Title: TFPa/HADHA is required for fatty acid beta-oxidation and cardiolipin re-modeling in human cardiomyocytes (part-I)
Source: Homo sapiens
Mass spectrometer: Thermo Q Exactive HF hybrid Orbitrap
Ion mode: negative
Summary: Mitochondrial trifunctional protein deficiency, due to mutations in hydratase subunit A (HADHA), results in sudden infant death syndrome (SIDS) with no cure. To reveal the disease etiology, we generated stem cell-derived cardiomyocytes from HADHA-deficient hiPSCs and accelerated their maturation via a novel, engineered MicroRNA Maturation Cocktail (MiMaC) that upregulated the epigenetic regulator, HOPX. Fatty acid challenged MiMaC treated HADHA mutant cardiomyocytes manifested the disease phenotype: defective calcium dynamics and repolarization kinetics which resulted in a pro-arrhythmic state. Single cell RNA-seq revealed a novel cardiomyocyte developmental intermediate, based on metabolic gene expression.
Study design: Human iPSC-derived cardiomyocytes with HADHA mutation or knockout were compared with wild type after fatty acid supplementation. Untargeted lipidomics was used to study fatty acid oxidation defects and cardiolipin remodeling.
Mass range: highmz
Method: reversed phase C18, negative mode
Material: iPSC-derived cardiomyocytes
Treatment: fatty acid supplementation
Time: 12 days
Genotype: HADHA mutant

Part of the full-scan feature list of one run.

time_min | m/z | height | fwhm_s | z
9.10 | 1718.9672 | 2.4e4 | 2 | -
9.10 | 1661.9799 | 4.2e4 | 2 | -
9.11 | 1569.9498 | 4.0e4 | 2 | -
9.11 | 1572.9548 | 2.6e4 | 2 | -
9.11 | 1592.9096 | 5.6e4 | 6 | -
9.11 | 1556.9420 | 5.0e4 | 6 | -
9.11 | 1648.9632 | 2.8e4 | 2 | -
9.11 | 1697.9648 | 2.7e4 | 5 | -
9.11 | 1664.9804 | 2.3e4 | 2 | -
9.11 | 1538.9868 | 1.7e5 | 6 | 1
9.11 | 1641.0076 | 1.2e5 | 6 | 1
9.11 | 1517.9649 | 1.2e5 | 6 | -
9.11 | 1454.7998 | 1.2e5 | 4 | 1
9.11 | 1625.9808 | 1.2e5 | 6 | 1
9.11 | 1491.9519 | 1.1e5 | 5 | 1
9.11 | 1633.9816 | 9.4e4 | 5 | 1
9.11 | 1454.8430 | 8.9e4 | 5 | -
9.11 | 1513.9726 | 8.7e4 | 5 | 1
9.11 | 1455.1879 | 8.1e4 | 5 | 1
9.11 | 1554.9585 | 7.6e4 | 6 | -
9.11 | 1618.9331 | 6.3e4 | 9 | 1
9.11 | 1656.9674 | 4.5e4 | 1 | -
9.11 | 1602.0143 | 4.4e4 | 5 | 1
9.11 | 1594.9269 | 4.3e4 | 5 | 1
9.11 | 1473.4870 | 4.1e4 | 4 | -
9.11 | 1455.2919 | 4.1e4 | 6 | 2
9.11 | 1707.9888 | 4.1e4 | 2 | -
9.11 | 1637.9531 | 3.5e4 | 3 | -
9.11 | 1577.9253 | 3.3e4 | 5 | -
9.11 | 1299.9044 | 2.7e4 | 1 | -
9.11 | 1549.9042 | 2.5e4 | 4 | -
9.12 | 1454.2286 | 1.2e5 | 6 | 1
9.12 | 1615.9585 | 9.9e4 | 5 | 1
9.12 | 1460.4776 | 4.3e4 | 2 | -
9.12 | 1693.9594 | 3.8e4 | 1 | -
9.12 | 1589.9566 | 3.5e4 | 1 | -
9.12 | 1611.9489 | 3.5e4 | 3 | -
9.12 | 1224.9151 | 3.4e4 | 3 | -
9.12 | 1676.9257 | 3.3e4 | 2 | -
9.12 | 1721.9908 | 3.1e4 | 2 | 1
